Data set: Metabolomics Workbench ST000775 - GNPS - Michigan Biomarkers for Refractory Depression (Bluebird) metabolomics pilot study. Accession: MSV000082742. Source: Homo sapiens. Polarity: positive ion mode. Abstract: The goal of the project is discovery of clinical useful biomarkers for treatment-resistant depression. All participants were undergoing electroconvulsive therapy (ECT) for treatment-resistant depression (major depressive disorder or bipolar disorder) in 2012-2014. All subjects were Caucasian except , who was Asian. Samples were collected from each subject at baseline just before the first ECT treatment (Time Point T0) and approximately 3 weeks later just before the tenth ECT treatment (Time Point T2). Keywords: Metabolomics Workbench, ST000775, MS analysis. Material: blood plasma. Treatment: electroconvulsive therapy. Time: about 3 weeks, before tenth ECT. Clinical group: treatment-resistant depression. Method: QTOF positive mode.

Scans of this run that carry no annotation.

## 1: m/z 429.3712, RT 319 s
| m/z | rel. int. |
|---|---|
| 59.0628 | 4 |
| 116.9657 | 3 |
| 116.9710 | 7 |
| 165.0909 | 57 |
| 179.1526 | 3 |
| 193.0157 | 3 |
| 195.0351 | 36 |
| 205.1241 | 9 |
| 218.8759 | 2 |
| 235.0683 | 13 |
| 235.1890 | 3 |
| 262.2482 | 9 |
| 268.2657 | 27 |
| 268.9610 | 4 |
| 310.9890 | 3 |
| 329.0101 | 15 |
| 341.3727 | 4 |
| 342.3649 | 3 |
| 361.2511 | 6 |
| 370.2547 | 25 |
| 370.2747 | 8 |
| 371.0579 | 78 |
| 371.3217 | 14 |
| 383.3362 | 43 |
| 385.3311 | 3 |
| 399.2273 | 4 |
| 399.7675 | 3 |
| 429.3747 | 100 |

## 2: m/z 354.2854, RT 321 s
| m/z | rel. int. |
|---|---|
| 57.0714 | 3 |
| 59.0535 | 4 |
| 87.0471 | 6 |
| 103.0758 | 29 |
| 146.8757 | 2 |
| 148.8920 | 4 |
| 163.1345 | 5 |
| 175.1320 | 21 |
| 232.9765 | 9 |
| 232.9959 | 2 |
| 233.9786 | 10 |
| 294.0055 | 5 |
| 294.0249 | 12 |
| 336.3039 | 7 |
| 337.2933 | 7 |
| 337.3089 | 2 |
| 354.2841 | 100 |

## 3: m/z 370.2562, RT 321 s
| m/z | rel. int. |
|---|---|
| 57.0709 | 1 |
| 81.0689 | 1 |
| 82.0708 | 3 |
| 83.0878 | 2 |
| 86.0987 | 2 |
| 104.1038 | 2 |
| 104.1133 | 1 |
| 118.9219 | 8 |
| 133.0985 | 3 |
| 134.1181 | 1 |
| 136.9295 | 3 |
| 162.9463 | 30 |
| 180.9705 | 2 |
| 184.0755 | 2 |
| 189.1614 | 2 |
| 195.0304 | 1 |
| 222.0212 | 5 |
| 222.0377 | 1 |
| 239.1444 | 4 |
| 242.1339 | 1 |
| 262.2524 | 16 |
| 328.0830 | 3 |
| 353.3175 | 2 |
| 353.3448 | 3 |
| 361.2509 | 23 |
| 370.2589 | 100 |

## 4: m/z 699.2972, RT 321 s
| m/z | rel. int. |
|---|---|
| 86.1012 | 12 |
| 184.0765 | 34 |
| 697.5276 | 100 |

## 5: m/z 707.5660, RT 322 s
| m/z | rel. int. |
|---|---|
| 184.0755 | 2 |
| 494.4863 | 3 |
| 494.5303 | 1 |
| 500.4656 | 1 |
| 500.4916 | 1 |
| 513.4846 | 3 |
| 518.4921 | 2 |
| 518.5178 | 1 |
| 524.5015 | 17 |
| 524.5308 | 1 |
| 648.4999 | 33 |
| 707.5623 | 100 |

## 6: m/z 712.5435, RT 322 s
| m/z | rel. int. |
|---|---|
| 125.0011 | 2 |
| 184.0739 | 52 |
| 500.5003 | 2 |
| 518.4836 | 3 |
| 540.4702 | 28 |
| 653.4736 | 2 |
| 664.4705 | 40 |
| 682.9987 | 3 |
| 695.5190 | 4 |
| 700.4888 | 3 |
| 701.5611 | 100 |
| 702.5463 | 2 |
| 702.5690 | 6 |

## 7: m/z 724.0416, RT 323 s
| m/z | rel. int. |
|---|---|
| 146.9812 | 3 |
| 500.4788 | 3 |
| 518.4916 | 2 |
| 540.4748 | 84 |
| 541.4796 | 27 |
| 664.4639 | 100 |
| 665.4719 | 42 |
| 724.0446 | 3 |

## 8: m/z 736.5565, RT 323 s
| m/z | rel. int. |
|---|---|
| 184.0742 | 22 |
| 340.2983 | 2 |
| 665.4739 | 3 |
| 678.5040 | 100 |
| 736.5471 | 41 |

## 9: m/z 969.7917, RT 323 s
| m/z | rel. int. |
|---|---|
| 117.0921 | 3 |
| 175.1326 | 7 |
| 233.1749 | 5 |
| 291.2191 | 2 |
| 349.2587 | 5 |
| 657.4776 | 85 |
| 657.5297 | 3 |
| 821.5709 | 2 |
| 907.4900 | 6 |
| 909.5167 | 3 |
| 952.7587 | 30 |
| 969.7921 | 100 |

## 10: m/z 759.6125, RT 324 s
| m/z | rel. int. |
|---|---|
| 184.0728 | 42 |
| 371.0531 | 2 |
| 701.5569 | 100 |

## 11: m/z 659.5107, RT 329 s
| m/z | rel. int. |
|---|---|
| 262.2556 | 9 |
| 280.2617 | 5 |
| 460.2934 | 3 |
| 500.4781 | 23 |
| 500.5006 | 5 |
| 500.5231 | 1 |
| 518.4933 | 43 |
| 518.5442 | 2 |
| 546.4670 | 3 |
| 598.4418 | 1 |
| 599.4054 | 3 |
| 599.4368 | 6 |
| 628.4381 | 3 |
| 641.5086 | 5 |
| 641.5271 | 7 |
| 659.5201 | 100 |

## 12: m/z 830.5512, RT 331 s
| m/z | rel. int. |
|---|---|
| 184.0750 | 19 |
| 222.0960 | 1 |
| 550.3383 | 2 |
| 550.3624 | 2 |
| 605.3906 | 2 |
| 605.4073 | 8 |
| 618.0051 | 2 |
| 619.0464 | 4 |
| 644.4187 | 2 |
| 645.4324 | 3 |
| 647.4926 | 3 |
| 650.4049 | 1 |
| 674.4376 | 2 |
| 685.4629 | 3 |
| 723.5414 | 6 |
| 749.5227 | 2 |
| 770.5248 | 1 |
| 772.5464 | 49 |
| 813.0634 | 3 |
| 830.5548 | 100 |

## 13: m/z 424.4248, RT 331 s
| m/z | rel. int. |
|---|---|
| 59.0643 | 21 |
| 118.9189 | 4 |
| 149.0223 | 2 |
| 162.9455 | 12 |
| 173.1347 | 2 |
| 222.0173 | 4 |
| 222.0247 | 3 |
| 239.1507 | 8 |
| 250.2515 | 11 |
| 355.2531 | 23 |
| 355.7574 | 9 |
| 364.1932 | 5 |
| 364.2593 | 100 |
| 364.7549 | 24 |
| 364.7954 | 2 |
| 373.2589 | 3 |
| 394.2782 | 4 |
| 407.3514 | 5 |
| 418.1907 | 5 |
| 418.2104 | 2 |
| 424.4232 | 18 |

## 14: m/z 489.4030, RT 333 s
| m/z | rel. int. |
|---|---|
| 59.0628 | 21 |
| 159.0774 | 1 |
| 195.0365 | 8 |
| 237.0840 | 11 |
| 295.1301 | 2 |
| 295.1891 | 2 |
| 429.2581 | 1 |
| 431.1236 | 4 |
| 431.3548 | 4 |
| 489.4044 | 100 |

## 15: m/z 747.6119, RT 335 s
| m/z | rel. int. |
|---|---|
| 184.0735 | 43 |
| 689.5562 | 100 |

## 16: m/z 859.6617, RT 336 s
| m/z | rel. int. |
|---|---|
| 100.1140 | 1 |
| 184.0715 | 14 |
| 413.2499 | 1 |
| 413.2787 | 3 |
| 569.4624 | 1 |
| 652.4713 | 1 |
| 718.4678 | 3 |
| 752.5024 | 1 |
| 777.4939 | 1 |
| 777.5213 | 2 |
| 777.5426 | 3 |
| 799.4886 | 1 |
| 801.5693 | 3 |
| 841.6519 | 2 |
| 859.6606 | 100 |

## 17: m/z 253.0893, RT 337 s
| m/z | rel. int. |
|---|---|
| 59.0628 | 35 |
| 88.9375 | 2 |
| 114.9533 | 3 |
| 116.9685 | 70 |
| 134.9786 | 6 |
| 152.9913 | 2 |
| 195.0360 | 100 |
| 253.0899 | 10 |

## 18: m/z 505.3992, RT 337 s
| m/z | rel. int. |
|---|---|
| 59.0627 | 56 |
| 195.0355 | 4 |
| 195.0458 | 2 |
| 403.3518 | 2 |
| 445.3760 | 10 |
| 468.3135 | 3 |
| 470.3962 | 5 |
| 505.3956 | 100 |

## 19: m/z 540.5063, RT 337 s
| m/z | rel. int. |
|---|---|
| 59.0623 | 40 |
| 129.1010 | 9 |
| 133.0865 | 35 |
| 177.1160 | 11 |
| 195.0326 | 51 |
| 283.1752 | 5 |
| 327.2024 | 34 |
| 327.2157 | 10 |
| 372.9826 | 21 |
| 523.2172 | 44 |
| 523.4311 | 48 |
| 540.5099 | 100 |

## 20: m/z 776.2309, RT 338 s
| m/z | rel. int. |
|---|---|
| 146.9811 | 3 |
| 184.0717 | 14 |
| 207.0338 | 2 |
| 223.0663 | 8 |
| 267.0004 | 8 |
| 281.0493 | 20 |
| 285.0168 | 2 |
| 297.0807 | 7 |
| 299.0631 | 3 |
| 341.0179 | 16 |
| 355.0710 | 47 |
| 359.0278 | 3 |
| 371.1026 | 39 |
| 389.1092 | 5 |
| 415.0355 | 4 |
| 429.0892 | 21 |
| 445.1193 | 20 |
| 503.1079 | 14 |
| 519.1233 | 2 |
| 519.1516 | 4 |
| 571.4661 | 7 |
| 593.4176 | 5 |
| 593.4556 | 57 |
| 717.4482 | 48 |
| 730.5317 | 9 |
| 741.1979 | 13 |
| 754.5533 | 7 |
| 776.2309 | 100 |

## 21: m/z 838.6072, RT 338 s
| m/z | rel. int. |
|---|---|
| 184.0737 | 13 |
| 561.5183 | 2 |
| 653.5345 | 2 |
| 753.5191 | 11 |
| 780.5524 | 100 |
| 838.6032 | 13 |

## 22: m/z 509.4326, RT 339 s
| m/z | rel. int. |
|---|---|
| 59.0619 | 100 |
| 71.0916 | 14 |
| 116.9716 | 22 |
| 195.0287 | 93 |
| 272.9746 | 17 |
| 284.9498 | 25 |
| 448.9844 | 42 |
| 449.0188 | 64 |
| 451.3740 | 11 |
| 451.3920 | 43 |
| 491.4423 | 44 |
| 507.7141 | 11 |

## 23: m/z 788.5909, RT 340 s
| m/z | rel. int. |
|---|---|
| 184.0732 | 16 |
| 730.5374 | 100 |
| 788.5892 | 23 |

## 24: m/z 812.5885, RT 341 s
| m/z | rel. int. |
|---|---|
| 184.0736 | 17 |
| 627.5336 | 7 |
| 752.5110 | 2 |
| 754.5355 | 100 |
| 812.5841 | 67 |

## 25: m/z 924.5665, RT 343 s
| m/z | rel. int. |
|---|---|
| 184.0730 | 10 |
| 730.5370 | 100 |
| 924.5667 | 19 |

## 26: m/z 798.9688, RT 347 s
| m/z | rel. int. |
|---|---|
| 166.0632 | 3 |
| 184.0734 | 66 |
| 217.0161 | 52 |
| 393.0324 | 6 |
| 411.0468 | 100 |
| 587.0488 | 8 |
| 605.0689 | 41 |
| 613.5128 | 16 |
| 756.5614 | 34 |
| 781.4879 | 4 |
| 781.6339 | 4 |

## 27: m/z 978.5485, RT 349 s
| m/z | rel. int. |
|---|---|
| 116.9676 | 5 |
| 184.0731 | 2 |
| 195.0355 | 100 |
| 564.2938 | 2 |
| 778.5143 | 3 |
| 784.5583 | 4 |
| 784.5905 | 7 |
| 918.4481 | 3 |
| 978.5527 | 84 |

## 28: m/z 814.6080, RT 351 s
| m/z | rel. int. |
|---|---|
| 184.0737 | 14 |
| 756.5533 | 100 |
| 814.6050 | 17 |

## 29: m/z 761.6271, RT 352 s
| m/z | rel. int. |
|---|---|
| 184.0735 | 32 |
| 703.5726 | 100 |
| 761.6229 | 15 |

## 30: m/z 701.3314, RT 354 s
| m/z | rel. int. |
|---|---|
| 86.0924 | 10 |
| 124.9983 | 8 |
| 184.0732 | 100 |
| 377.2605 | 11 |
| 540.4716 | 10 |
| 559.4724 | 25 |
| 683.5309 | 11 |

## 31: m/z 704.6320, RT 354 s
| m/z | rel. int. |
|---|---|
| 86.0982 | 3 |
| 125.0005 | 8 |
| 184.0735 | 100 |
| 184.9632 | 6 |
| 185.0762 | 40 |
| 686.5650 | 14 |
| 702.3188 | 8 |

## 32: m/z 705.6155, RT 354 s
| m/z | rel. int. |
|---|---|
| 124.9997 | 4 |
| 184.0736 | 100 |
| 185.0763 | 43 |
| 186.0777 | 20 |
| 687.5667 | 6 |
| 703.3235 | 4 |

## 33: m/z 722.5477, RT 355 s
| m/z | rel. int. |
|---|---|
| 86.1012 | 1 |
| 184.0670 | 1 |
| 264.2649 | 2 |
| 280.2630 | 2 |
| 280.2770 | 1 |
| 346.0206 | 1 |
| 433.2584 | 1 |
| 444.2033 | 1 |
| 462.8075 | 2 |
| 502.4933 | 10 |
| 503.4910 | 1 |
| 520.5109 | 7 |
| 520.5540 | 1 |
| 521.5003 | 1 |
| 656.4104 | 1 |
| 682.4376 | 3 |
| 682.4714 | 1 |
| 693.0161 | 5 |
| 720.2343 | 1 |
| 722.5424 | 100 |

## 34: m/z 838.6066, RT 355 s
| m/z | rel. int. |
|---|---|
| 184.0733 | 12 |
| 780.5512 | 100 |
| 838.6045 | 16 |

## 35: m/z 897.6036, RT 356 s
| m/z | rel. int. |
|---|---|
| 184.0729 | 20 |
| 703.5718 | 100 |
| 897.5968 | 18 |

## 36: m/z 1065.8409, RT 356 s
| m/z | rel. int. |
|---|---|
| 184.0750 | 17 |
| 542.4970 | 9 |
| 666.4793 | 11 |
| 666.5041 | 6 |
| 685.5577 | 2 |
| 703.5741 | 100 |
| 704.5485 | 4 |
| 707.9241 | 2 |
| 725.5573 | 74 |
| 726.5571 | 7 |
| 1065.8386 | 16 |

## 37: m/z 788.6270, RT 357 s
| m/z | rel. int. |
|---|---|
| 125.0010 | 1 |
| 184.0739 | 23 |
| 599.5002 | 1 |
| 603.5324 | 10 |
| 647.5044 | 6 |
| 730.5324 | 4 |
| 770.6152 | 1 |
| 786.1033 | 1 |
| 788.6258 | 100 |

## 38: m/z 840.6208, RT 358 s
| m/z | rel. int. |
|---|---|
| 184.0735 | 13 |
| 782.5647 | 100 |
| 840.6191 | 13 |

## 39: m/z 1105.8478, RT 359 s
| m/z | rel. int. |
|---|---|
| 184.0711 | 17 |
| 661.5188 | 3 |
| 666.4694 | 10 |
| 667.4944 | 3 |
| 703.5804 | 100 |
| 704.5685 | 47 |
| 707.5177 | 3 |
| 725.5223 | 12 |
| 725.5624 | 61 |
| 726.5492 | 26 |
| 726.5791 | 29 |
| 727.5473 | 6 |
| 727.5662 | 7 |
| 728.5220 | 3 |
| 745.4546 | 4 |
| 746.4876 | 8 |
| 778.5499 | 3 |
| 780.5475 | 6 |
| 782.5414 | 6 |
| 782.5789 | 15 |
| 783.5729 | 6 |
| 783.5925 | 3 |
| 804.5219 | 7 |
| 804.5595 | 15 |
| 805.5341 | 3 |
| 805.5681 | 5 |
| 929.5358 | 4 |
| 1105.8351 | 51 |

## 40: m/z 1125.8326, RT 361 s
| m/z | rel. int. |
|---|---|
| 184.0730 | 15 |
| 703.5618 | 7 |
| 703.5901 | 19 |
| 704.5681 | 15 |
| 706.5138 | 8 |
| 706.5728 | 9 |
| 725.5454 | 31 |
| 725.5712 | 13 |
| 728.5114 | 9 |
| 729.5891 | 38 |
| 730.6016 | 6 |
| 744.5153 | 10 |
| 744.5563 | 23 |
| 751.5684 | 20 |
| 756.5382 | 9 |
| 766.5533 | 22 |
| 767.5563 | 10 |
| 778.5308 | 15 |
| 782.5370 | 12 |
| 782.5649 | 34 |
| 782.5945 | 22 |
| 783.5494 | 7 |
| 783.5809 | 6 |
| 804.5669 | 27 |
| 805.5654 | 7 |
| 806.5792 | 13 |
| 807.5635 | 7 |
| 1125.8341 | 100 |

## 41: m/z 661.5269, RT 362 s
| m/z | rel. int. |
|---|---|
| 264.2653 | 11 |
| 445.3645 | 2 |
| 502.4995 | 40 |
| 520.5068 | 100 |
| 600.4829 | 5 |
| 643.5172 | 16 |
| 659.4083 | 3 |
| 661.5259 | 88 |

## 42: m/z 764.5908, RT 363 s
| m/z | rel. int. |
|---|---|
| 184.0735 | 25 |
| 337.2739 | 5 |
| 623.5009 | 59 |
| 706.5369 | 100 |

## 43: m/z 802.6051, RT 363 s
| m/z | rel. int. |
|---|---|
| 184.0738 | 19 |
| 219.1735 | 11 |
| 220.1775 | 4 |
| 619.4664 | 11 |
| 743.4631 | 10 |
| 744.5532 | 100 |
| 785.5331 | 3 |

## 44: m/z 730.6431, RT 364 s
| m/z | rel. int. |
|---|---|
| 86.0979 | 3 |
| 125.0005 | 6 |
| 184.0739 | 100 |
| 185.0765 | 35 |
| 712.5813 | 10 |
| 728.2478 | 5 |

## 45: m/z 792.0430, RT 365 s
| m/z | rel. int. |
|---|---|
| 184.0737 | 15 |
| 369.3521 | 100 |
| 370.3546 | 98 |
| 386.3822 | 2 |
| 387.3808 | 4 |
| 404.3868 | 26 |
| 405.3913 | 27 |
| 587.5083 | 2 |
| 603.5309 | 9 |
| 609.4913 | 7 |
| 732.5390 | 3 |
| 732.5678 | 3 |
| 733.4803 | 10 |
| 733.5552 | 52 |
| 734.5583 | 8 |
| 754.5422 | 3 |
| 778.5356 | 9 |
| 779.5317 | 5 |
| 792.0417 | 17 |

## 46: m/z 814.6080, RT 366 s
| m/z | rel. int. |
|---|---|
| 184.0737 | 20 |
| 627.5309 | 3 |
| 628.5344 | 5 |
| 629.5377 | 22 |
| 673.5150 | 3 |
| 754.5324 | 5 |
| 756.5517 | 100 |

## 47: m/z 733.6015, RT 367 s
| m/z | rel. int. |
|---|---|
| 86.0979 | 2 |
| 125.0002 | 5 |
| 184.0739 | 100 |
| 185.0766 | 34 |
| 731.2053 | 7 |

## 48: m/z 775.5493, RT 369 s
| m/z | rel. int. |
|---|---|
| 184.0747 | 10 |
| 185.0724 | 2 |
| 346.0180 | 1 |
| 478.3372 | 2 |
| 479.3429 | 1 |
| 522.5214 | 1 |
| 522.5504 | 1 |
| 523.5328 | 1 |
| 550.3280 | 3 |
| 550.3488 | 1 |
| 551.3232 | 1 |
| 610.9302 | 1 |
| 623.5130 | 3 |
| 624.5243 | 1 |
| 634.5204 | 1 |
| 640.4230 | 1 |
| 647.4352 | 2 |
| 684.4547 | 1 |
| 708.4624 | 1 |
| 716.4410 | 1 |
| 716.4830 | 3 |
| 717.5859 | 17 |
| 717.6158 | 1 |
| 717.6307 | 1 |
| 734.5696 | 1 |
| 746.0132 | 2 |
| 773.0870 | 1 |
| 775.5526 | 100 |

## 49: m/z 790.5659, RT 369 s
| m/z | rel. int. |
|---|---|
| 184.0735 | 16 |
| 369.3506 | 6 |
| 404.3899 | 2 |
| 732.5529 | 100 |

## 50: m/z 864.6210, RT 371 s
| m/z | rel. int. |
|---|---|
| 184.0741 | 11 |
| 806.5671 | 100 |
| 864.6212 | 12 |

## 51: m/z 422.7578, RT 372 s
| m/z | rel. int. |
|---|---|
| 86.0968 | 3 |
| 163.0173 | 5 |
| 295.1923 | 3 |
| 313.2134 | 3 |
| 367.1946 | 100 |
| 419.2544 | 6 |
